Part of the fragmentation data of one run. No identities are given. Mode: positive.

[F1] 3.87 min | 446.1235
m/z (Th), abundance
302.199, 39
300.212, 42
299.205, 48
282.170, 36
220.895, 32
203.909, 32
198.062, 36
188.138, 41
183.145, 41
183.113, 45
183.010, 42
180.105, 33
171.117, 36
143.123, 44
141.074, 38
140.073, 100
129.978, 35
129.099, 60
120.077, 67
119.969, 42
112.074, 77
109.063, 33

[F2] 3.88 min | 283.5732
m/z (Th), abundance
281.211, 4
244.922, 3
205.125, 6
205.021, 3
183.139, 4
183.112, 18
178.120, 4
171.109, 7
143.114, 9
143.083, 3
140.996, 3
140.069, 10
139.116, 4
129.098, 6
126.092, 5
123.063, 4
122.067, 10
121.065, 100
120.082, 15
118.067, 4
112.077, 15
103.052, 6

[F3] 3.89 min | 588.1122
m/z (Th), abundance
570.307, 26
451.431, 32
448.745, 28
443.243, 28
442.243, 45
442.212, 26
441.297, 26
440.230, 47
439.232, 100
437.796, 35
425.231, 28
398.201, 28
385.189, 50
384.186, 90
378.358, 29
356.154, 29
310.153, 36
241.039, 29
136.068, 25
131.003, 29
107.968, 29
103.034, 28

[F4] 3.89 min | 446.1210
m/z (Th), abundance
350.889, 39
343.981, 41
342.222, 28
299.234, 31
299.206, 100
255.179, 32
254.190, 58
239.031, 32
209.048, 29
204.068, 32
189.140, 32
188.139, 32
183.109, 56
178.111, 29
171.113, 65
166.099, 42
140.075, 46
138.092, 34
133.979, 32
120.078, 34
112.073, 30
107.968, 33

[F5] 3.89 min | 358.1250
m/z (Th), abundance
306.913, 28
294.103, 35
256.223, 54
240.770, 41
225.083, 41
222.980, 12
213.175, 40
212.184, 43
211.178, 100
186.927, 52
123.118, 35
120.079, 79
112.072, 42
103.062, 40

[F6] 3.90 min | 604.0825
m/z (Th), abundance
557.202, 76
519.302, 83
518.282, 59
485.035, 100
460.752, 53
448.180, 64
446.501, 66
434.856, 67
403.133, 78
399.831, 91
398.003, 50
391.194, 59
388.883, 62
365.192, 86
332.129, 76
325.915, 66
198.040, 81
184.113, 67
133.107, 66
133.082, 76
132.985, 79
122.067, 60

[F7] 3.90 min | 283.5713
m/z (Th), abundance
254.182, 22
205.137, 56
184.113, 21
183.108, 30
182.129, 27
178.121, 34
164.929, 32
143.114, 49
140.069, 24
126.055, 23
122.060, 42
121.065, 100
121.020, 30
120.077, 41
114.090, 27
112.084, 39
105.976, 26
105.054, 30
104.085, 25
103.949, 21
103.050, 25
102.050, 25

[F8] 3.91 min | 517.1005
m/z (Th), abundance
484.233, 45
470.363, 44
429.910, 49
419.994, 49
397.848, 41
370.211, 100
369.205, 75
352.210, 64
341.233, 45
331.969, 43
331.016, 53
313.154, 78
300.144, 41
289.059, 45
262.144, 59
247.039, 53
246.895, 44
208.097, 40
202.071, 66
187.112, 47
165.097, 48
121.063, 49

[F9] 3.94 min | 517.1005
m/z (Th), abundance
504.146, 54
469.253, 72
427.218, 55
418.245, 75
408.014, 55
396.165, 60
384.842, 67
381.212, 60
370.216, 60
368.228, 82
363.383, 66
342.745, 58
337.116, 63
337.090, 57
332.153, 60
320.397, 78
314.151, 73
205.129, 100
164.096, 58
149.024, 58
133.079, 79
128.956, 94

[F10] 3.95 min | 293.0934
m/z (Th), abundance
248.115, 41
236.113, 33
230.109, 34
228.129, 34
226.084, 54
216.099, 44
212.093, 77
202.063, 39
195.096, 34
194.079, 100
185.051, 47
184.124, 65
172.113, 35
171.066, 44
157.051, 62
154.949, 44
145.063, 34
143.035, 42
139.041, 57
121.061, 44
113.075, 38
111.055, 47

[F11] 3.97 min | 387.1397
m/z (Th), abundance
223.146, 2
206.132, 13
205.130, 100
205.098, 2
189.042, 2
179.124, 6
178.156, 3
178.120, 29
166.132, 2
164.957, 2
136.830, 2
128.051, 2
127.907, 3
101.117, 3

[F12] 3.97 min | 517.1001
m/z (Th), abundance
489.243, 29
426.222, 79
412.235, 30
381.772, 31
380.191, 29
371.226, 42
370.208, 95
369.192, 29
369.150, 34
368.196, 95
353.216, 31
352.203, 47
313.153, 100
312.946, 32
312.875, 29
280.151, 29
279.322, 32
278.853, 31
265.240, 43
264.991, 29
164.089, 28
136.897, 31

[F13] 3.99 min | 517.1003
m/z (Th), abundance
499.253, 24
458.673, 21
427.224, 23
426.223, 39
413.188, 24
412.207, 18
377.967, 22
371.233, 23
371.205, 26
370.211, 79
369.189, 23
368.878, 21
368.191, 84
314.153, 34
313.151, 100
309.908, 19
308.323, 21
262.153, 21
224.122, 19
174.122, 21
163.082, 24
120.089, 21

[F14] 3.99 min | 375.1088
m/z (Th), abundance
304.994, 18
248.066, 15
231.124, 13
229.167, 14
228.168, 57
214.114, 13
212.147, 13
211.142, 33
205.792, 16
192.086, 13
183.146, 24
167.121, 13
166.009, 14
158.094, 16
156.853, 15
152.001, 13
131.051, 16
121.084, 28
120.079, 100
112.074, 100
111.093, 17
100.987, 12

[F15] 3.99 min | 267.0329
m/z (Th), abundance
257.109, 40
240.087, 36
227.070, 48
224.056, 37
205.033, 43
199.780, 36
195.066, 43
195.038, 48
192.981, 48
183.048, 41
182.900, 34
170.046, 90
153.045, 36
152.036, 46
126.028, 33
123.912, 44
121.065, 100
119.088, 37
113.075, 52
112.079, 48
103.056, 52
98.112, 43

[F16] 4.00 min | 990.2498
m/z (Th), abundance
913.088, 14
776.619, 15
740.675, 14
596.242, 17
517.275, 35
496.296, 52
495.554, 16
495.294, 100
437.162, 18
421.937, 13
359.218, 17
358.215, 21
349.224, 13
348.227, 45
330.212, 14
275.110, 15
258.160, 14
197.170, 14
183.139, 13
174.127, 16
122.073, 13
121.064, 71

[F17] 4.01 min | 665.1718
m/z (Th), abundance
534.225, 38
528.310, 39
511.327, 39
407.287, 42
402.262, 44
381.243, 88
353.240, 35
331.233, 37
330.245, 35
282.178, 73
269.975, 41
183.149, 100
183.015, 40
174.132, 37
171.111, 35
169.090, 36
143.118, 64
126.088, 36
121.065, 98
120.967, 34
120.079, 44
112.075, 39

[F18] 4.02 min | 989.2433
m/z (Th), abundance
944.875, 35
906.371, 33
803.764, 39
745.673, 38
691.999, 35
690.612, 32
682.201, 31
640.078, 31
567.941, 32
519.269, 42
517.281, 100
497.301, 47
495.290, 58
495.173, 31
464.823, 60
411.169, 34
352.045, 46
348.226, 88
334.941, 40
296.863, 42
127.085, 49
112.079, 45

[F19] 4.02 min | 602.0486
m/z (Th), abundance
539.279, 18
528.215, 25
518.273, 18
517.274, 100
495.869, 36
476.525, 19
459.281, 22
452.784, 22
417.180, 32
416.806, 22
377.185, 24
368.222, 29
352.179, 32
324.877, 37
313.161, 24
232.133, 31
215.126, 29
206.953, 21
205.013, 29
121.060, 33
120.078, 27
112.077, 26

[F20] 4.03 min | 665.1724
m/z (Th), abundance
528.320, 25
519.327, 20
500.324, 24
499.328, 17
430.271, 16
429.237, 15
381.250, 45
358.208, 32
331.212, 25
309.197, 20
308.193, 23
282.174, 24
281.205, 17
225.154, 20
211.146, 19
183.150, 36
183.109, 17
181.144, 16
171.112, 40
122.067, 17
121.064, 100
112.075, 56

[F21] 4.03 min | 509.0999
m/z (Th), abundance
364.222, 28
362.206, 38
348.410, 33
345.189, 26
330.184, 26
285.187, 26
272.085, 34
234.114, 25
211.154, 36
204.105, 34
193.130, 30
183.148, 68
178.129, 29
174.130, 26
172.859, 30
153.072, 32
136.042, 28
135.044, 100
121.065, 28
120.081, 64
112.073, 48
103.052, 24

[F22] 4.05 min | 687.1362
m/z (Th), abundance
669.402, 62
595.348, 66
547.235, 68
541.305, 66
540.308, 58
538.288, 70
534.764, 92
522.292, 83
483.283, 100
459.761, 77
438.762, 72
434.811, 75
404.957, 58
390.958, 58
353.118, 72
341.229, 62
261.079, 72
231.040, 66
228.906, 72
205.141, 79
194.041, 90
174.125, 68

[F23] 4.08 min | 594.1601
m/z (Th), abundance
572.652, 19
448.300, 20
447.297, 24
429.283, 23
358.208, 38
357.233, 19
330.220, 75
311.041, 21
310.211, 20
220.889, 18
211.141, 17
183.150, 54
165.136, 16
138.029, 20
122.067, 25
121.063, 100
121.003, 22
120.963, 22
120.080, 51
112.075, 50
107.062, 20
101.944, 17

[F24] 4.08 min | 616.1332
m/z (Th), abundance
613.975, 58
613.748, 65
571.324, 51
553.043, 50
492.918, 61
471.361, 54
467.263, 57
452.281, 61
435.870, 64
412.213, 100
384.176, 50
379.175, 72
351.829, 58
344.295, 56
297.066, 54
275.193, 60
241.005, 64
226.000, 49
223.039, 53
212.017, 51
203.020, 56
156.951, 53

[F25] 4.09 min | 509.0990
m/z (Th), abundance
464.798, 40
381.399, 42
346.333, 49
342.937, 40
329.208, 39
328.197, 100
295.890, 38
273.117, 49
228.172, 44
226.899, 45
184.940, 46
181.130, 76
180.863, 39
175.124, 44
174.141, 47
174.060, 47
165.999, 37
140.031, 42
136.079, 56
129.101, 54
122.065, 42
121.063, 81

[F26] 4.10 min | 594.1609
m/z (Th), abundance
524.553, 8
448.295, 12
447.294, 30
429.287, 23
359.212, 17
358.212, 44
330.210, 41
310.212, 15
240.874, 8
238.158, 8
237.158, 9
212.147, 14
211.143, 52
209.129, 9
184.153, 13
183.151, 54
181.135, 13
174.126, 11
122.072, 18
121.064, 100
120.079, 31
112.075, 28

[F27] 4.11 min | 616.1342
m/z (Th), abundance
614.354, 61
598.337, 37
536.265, 37
524.266, 37
510.274, 37
470.281, 44
469.280, 100
468.266, 37
467.264, 67
451.286, 37
414.343, 37
413.215, 34
412.221, 60
407.991, 36
361.239, 31
361.212, 34
356.935, 36
280.144, 33
215.082, 32
211.050, 37
109.954, 42
101.085, 31

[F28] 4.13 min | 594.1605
m/z (Th), abundance
457.270, 8
447.294, 18
429.283, 20
360.221, 16
359.207, 9
358.210, 18
330.219, 30
310.209, 16
283.197, 7
281.274, 8
250.930, 8
238.160, 8
212.148, 12
211.141, 38
184.153, 7
183.147, 52
145.181, 8
122.066, 8
121.064, 100
120.080, 10
112.077, 33
108.903, 9

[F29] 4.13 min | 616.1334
m/z (Th), abundance
550.264, 47
526.313, 48
525.297, 57
524.288, 49
471.325, 60
470.276, 49
469.279, 97
467.264, 100
452.263, 84
451.256, 46
422.023, 51
413.221, 95
409.982, 57
386.182, 47
385.166, 49
352.186, 54
323.214, 52
312.829, 51
247.853, 54
245.040, 48
242.117, 57
160.998, 51

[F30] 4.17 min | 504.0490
m/z (Th), abundance
488.187, 35
486.210, 48
446.853, 35
420.167, 52
368.882, 39
345.973, 35
324.107, 44
323.115, 83
298.216, 39
292.851, 38
240.059, 84
239.054, 100
227.060, 38
222.145, 36
169.201, 35
168.984, 44
165.090, 38
154.044, 38
150.068, 42
134.052, 42
133.066, 52
113.860, 41

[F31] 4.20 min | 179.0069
m/z (Th), abundance
161.060, 29
143.038, 18
142.059, 10
140.944, 16
134.072, 20
133.063, 100
118.042, 54
115.005, 19
109.034, 6
105.067, 11
103.055, 16
97.097, 17
95.973, 17

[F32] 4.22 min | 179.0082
m/z (Th), abundance
161.057, 35
159.002, 11
134.062, 12
133.064, 74
132.057, 35
131.973, 7
120.994, 5
119.902, 7
119.041, 46
118.082, 6
118.040, 100
116.122, 10
115.052, 15
110.096, 17
105.070, 30
105.047, 15
103.051, 28
101.960, 23
99.015, 21
97.992, 13

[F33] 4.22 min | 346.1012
m/z (Th), abundance
344.317, 31
301.272, 6
287.120, 17
286.122, 29
271.045, 38
268.919, 12
235.020, 62
230.135, 100
227.916, 16
193.055, 40
183.145, 36
180.811, 22
178.993, 40
174.074, 76
173.029, 49
160.963, 40
138.982, 54
121.061, 78
120.085, 56
116.066, 28
112.074, 41

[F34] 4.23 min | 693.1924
m/z (Th), abundance
635.243, 67
556.354, 43
546.341, 41
527.996, 40
505.229, 41
422.003, 42
406.990, 59
391.115, 43
388.914, 53
384.206, 47
358.219, 45
347.229, 47
330.219, 46
317.923, 59
311.223, 41
310.223, 49
282.207, 44
217.084, 45
211.144, 100
174.122, 39
121.079, 44
121.064, 74

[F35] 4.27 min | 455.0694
m/z (Th), abundance
451.794, 83
451.168, 87
386.198, 76
380.906, 65
380.735, 100
379.163, 68
371.862, 74
367.790, 78
346.974, 74
330.135, 89
329.143, 67
271.035, 70
245.078, 72
191.092, 91
190.119, 70
166.068, 74
161.055, 80
145.102, 70
142.938, 70
123.080, 91
121.062, 67
99.043, 89

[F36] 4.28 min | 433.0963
m/z (Th), abundance
377.209, 29
344.964, 26
269.158, 27
268.936, 33
268.153, 28
253.041, 17
229.090, 21
217.016, 19
197.090, 57
195.903, 27
173.024, 23
161.056, 20
159.122, 3
157.962, 37
152.006, 27
147.174, 13
145.066, 45
133.056, 30
127.087, 29
122.071, 26
121.063, 100
119.066, 23

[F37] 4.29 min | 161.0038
m/z (Th), abundance
146.099, 26
145.073, 16
140.965, 30
139.934, 9
134.064, 26
133.064, 60
131.051, 22
119.048, 33
118.960, 14
118.121, 5
118.040, 100
116.967, 21
116.066, 14
105.068, 26
103.054, 30

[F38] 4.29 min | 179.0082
m/z (Th), abundance
162.065, 9
161.058, 26
146.038, 9
137.058, 8
133.065, 100
132.055, 8
125.967, 8
119.899, 8
119.047, 13
118.040, 53
116.043, 8
112.986, 8
110.067, 9
109.063, 9
106.072, 8
105.070, 17
103.054, 32
102.044, 11
101.039, 16
100.857, 9
99.906, 9
98.993, 9

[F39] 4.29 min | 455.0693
m/z (Th), abundance
440.155, 43
423.853, 8
359.187, 100
330.129, 46
316.778, 49
294.051, 16
290.180, 18
290.139, 67
288.686, 77
271.055, 54
258.119, 82
253.050, 67
235.044, 54
224.095, 84
217.013, 77
203.094, 29
193.986, 49
173.031, 69
164.913, 20
161.056, 67
160.143, 20

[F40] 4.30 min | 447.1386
m/z (Th), abundance
408.191, 62
320.130, 67
299.007, 63
274.790, 67
273.128, 97
272.988, 75
271.048, 83
257.116, 63
253.034, 68
245.131, 62
216.006, 75
191.116, 60
184.921, 75
179.001, 68
173.065, 82
150.893, 77
149.936, 57
134.073, 100
132.055, 62
131.003, 72
125.055, 80
115.005, 80

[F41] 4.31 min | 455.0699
m/z (Th), abundance
448.993, 46
418.217, 46
415.003, 94
411.225, 54
397.141, 86
360.097, 84
335.845, 66
332.959, 56
315.065, 100
290.147, 70
288.950, 56
266.961, 70
250.987, 66
248.104, 54
199.952, 80
178.999, 56
160.947, 82
150.967, 42
121.926, 44
109.102, 86
103.056, 88
97.966, 64

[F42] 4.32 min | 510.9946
m/z (Th), abundance
392.979, 34
303.142, 30
276.118, 33
237.047, 28
234.067, 61
232.118, 31
231.096, 80
222.074, 33
206.089, 30
205.089, 100
203.106, 53
190.047, 38
177.055, 33
175.113, 55
164.033, 31
163.063, 28
162.054, 75
149.092, 28
147.038, 33
144.042, 33
109.028, 28
98.023, 29

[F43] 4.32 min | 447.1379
m/z (Th), abundance
445.285, 89
443.720, 79
441.530, 40
437.999, 81
377.162, 60
369.031, 45
354.210, 100
261.919, 85
249.108, 57
249.001, 51
231.091, 36

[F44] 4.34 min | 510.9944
m/z (Th), abundance
302.131, 58
277.121, 26
276.120, 26
233.932, 20
232.112, 27
231.101, 74
227.183, 20
207.084, 21
205.087, 49
190.047, 74
187.112, 19
164.038, 46
162.053, 100
156.948, 24
149.170, 21
148.036, 20
134.056, 20
120.045, 40
117.963, 20
116.062, 19
109.038, 19
107.966, 25

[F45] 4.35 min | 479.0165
m/z (Th), abundance
247.099, 48
231.100, 92
205.081, 73
204.065, 100
203.107, 35
203.058, 68
187.110, 31
186.093, 39
186.051, 61
176.084, 31
175.109, 33
175.085, 84
174.084, 36
173.082, 36
162.054, 49
160.105, 31
159.073, 28
158.060, 33
148.074, 41
147.061, 28
146.059, 100
134.061, 50

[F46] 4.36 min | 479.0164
m/z (Th), abundance
232.104, 20
231.100, 70
205.085, 51
204.066, 60
203.110, 30
186.090, 26
184.075, 17
176.079, 21
175.110, 27
175.086, 26
174.088, 33
174.085, 15
173.081, 13
171.067, 14
162.054, 27
159.080, 14
158.060, 22
148.074, 17
147.065, 22
146.059, 100
134.057, 18
133.101, 13

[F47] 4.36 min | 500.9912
m/z (Th), abundance
499.287, 44
471.131, 52
390.006, 53
373.115, 60
354.402, 73
297.103, 43
293.103, 49
250.067, 48
231.097, 42
231.046, 51
226.033, 45
225.038, 44
205.081, 47
197.108, 45
182.053, 100
180.074, 55
159.068, 92
158.039, 68
155.039, 44
146.099, 66
121.062, 46
111.019, 54

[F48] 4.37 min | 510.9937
m/z (Th), abundance
401.077, 47
386.441, 41
375.051, 55
330.147, 41
302.133, 82
257.103, 42
236.159, 46
232.112, 45
231.102, 100
207.093, 48
190.052, 67
176.171, 60
165.056, 44
162.053, 79
150.056, 49
143.078, 39
140.071, 45
136.074, 45
131.087, 47
114.051, 41
110.036, 42
99.011, 55

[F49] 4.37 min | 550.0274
m/z (Th), abundance
451.493, 54
407.468, 35
388.129, 47
330.127, 76
305.119, 36
280.034, 39
271.111, 46
259.090, 100
258.122, 50
257.088, 46
253.861, 49
216.103, 52
206.088, 37
197.984, 34
187.113, 40
175.088, 47
174.051, 44
146.055, 41
135.115, 38
132.046, 44
130.064, 47
127.060, 59

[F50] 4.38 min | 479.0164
m/z (Th), abundance
232.106, 16
231.100, 60
230.102, 15
229.090, 14
205.084, 65
204.065, 40
203.106, 37
187.113, 18
186.090, 35
186.055, 21
184.074, 27
176.083, 19
175.104, 17
175.084, 27
174.083, 20
171.068, 13
170.062, 17
162.054, 43
158.060, 26
148.073, 12
147.064, 14
146.060, 100

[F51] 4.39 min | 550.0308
m/z (Th), abundance
467.893, 26
425.506, 27
330.141, 37
329.251, 33
291.130, 31
275.097, 28
259.086, 67
257.110, 27
247.067, 29
241.080, 29
231.099, 100
214.036, 26
204.064, 85
186.046, 31
172.002, 28
162.055, 31
146.057, 55
145.100, 29
142.068, 29
134.059, 26
124.038, 28
98.065, 34

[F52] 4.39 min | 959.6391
m/z (Th), abundance
957.995, 47
807.001, 48
707.055, 48
524.987, 45
482.177, 44
481.129, 44
480.186, 100
479.185, 75
479.123, 57
456.979, 64
434.931, 69
277.120, 45
259.095, 92
247.115, 45
229.120, 52
227.079, 48
205.088, 54
204.063, 68
201.108, 48
175.082, 46
163.050, 56
146.056, 53

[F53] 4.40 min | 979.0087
m/z (Th), abundance
885.154, 20
878.387, 20
772.913, 21
580.259, 19
564.811, 18
558.109, 19
557.099, 20
538.401, 19
505.543, 18
504.183, 19
502.164, 58
501.165, 100
501.077, 19
379.129, 21
354.065, 30
318.126, 19
315.144, 18
300.092, 21
298.110, 18
270.977, 22
255.093, 21
254.090, 18

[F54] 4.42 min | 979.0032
m/z (Th), abundance
718.069, 12
661.106, 13
598.597, 10
535.141, 14
503.154, 14
502.168, 54
501.160, 100
479.197, 10
479.162, 17
400.153, 10
390.655, 10
369.039, 11
299.089, 16
282.113, 15
247.130, 10
243.075, 14
231.097, 11
227.076, 12
205.087, 11
201.029, 14
182.047, 14
175.093, 10

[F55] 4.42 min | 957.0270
m/z (Th), abundance
481.187, 15
480.181, 27
479.181, 100
461.182, 11
434.180, 16
433.175, 33
334.108, 9
276.120, 12
275.101, 13
254.899, 8
254.115, 9
247.109, 16
241.113, 9
231.100, 30
215.092, 9
205.079, 18
204.064, 20
188.074, 9
186.057, 9
184.074, 8
175.088, 10
146.061, 25

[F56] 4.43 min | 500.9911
m/z (Th), abundance
334.905, 51
300.079, 68
299.089, 93
298.096, 67
261.102, 82
240.090, 55
225.047, 64
205.090, 89
204.022, 54
197.070, 74
186.084, 80
184.062, 49
182.051, 60
181.046, 88
172.085, 51
166.046, 62
159.069, 100
155.030, 71
146.059, 94
145.092, 51
108.044, 51
95.988, 63

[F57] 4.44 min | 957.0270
m/z (Th), abundance
480.180, 19
479.178, 100
461.174, 7
433.172, 14
316.017, 7
265.059, 8
247.107, 7
231.104, 21
230.104, 16
227.061, 8
211.085, 8
206.093, 6
205.084, 15
204.064, 17
203.991, 7
186.087, 6
186.049, 7
176.083, 10
175.085, 17
160.078, 6
147.075, 8
146.061, 16

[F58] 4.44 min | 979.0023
m/z (Th), abundance
816.112, 6
577.123, 5
572.208, 6
537.151, 5
535.129, 8
523.132, 6
515.946, 5
503.157, 16
502.163, 39
501.161, 100
501.077, 6
481.491, 5
470.086, 7
437.150, 7
417.961, 8
407.071, 5
299.087, 7
243.066, 6
221.090, 5
197.064, 6
195.923, 5
155.031, 7

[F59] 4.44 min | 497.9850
m/z (Th), abundance
313.168, 44
299.092, 51
261.112, 61
249.050, 48
248.022, 44
243.077, 79
231.044, 100
230.102, 44
226.054, 56
203.966, 50
201.092, 51
199.994, 62
197.067, 46
194.221, 51
187.104, 45
181.015, 45
175.103, 47
175.078, 44
172.163, 44
166.041, 73
162.054, 49
146.060, 49

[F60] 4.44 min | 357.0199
m/z (Th), abundance
331.207, 12
295.195, 14
275.969, 12
269.076, 12
243.101, 12
242.088, 18
241.081, 100
225.862, 13
220.847, 13
213.099, 29
205.033, 12
203.060, 14
198.072, 21
190.926, 12
185.095, 13
182.074, 14
181.066, 17
171.076, 15
165.090, 12
162.210, 14
155.091, 12
123.848, 13

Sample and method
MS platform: maXis
Run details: method: Bruker maXis qTOF, positive ESI, C18 reversed phase LC-MS/MS; material: natural product library compound MLS001140853; run type: standard
Project: NIH Natural Products Library
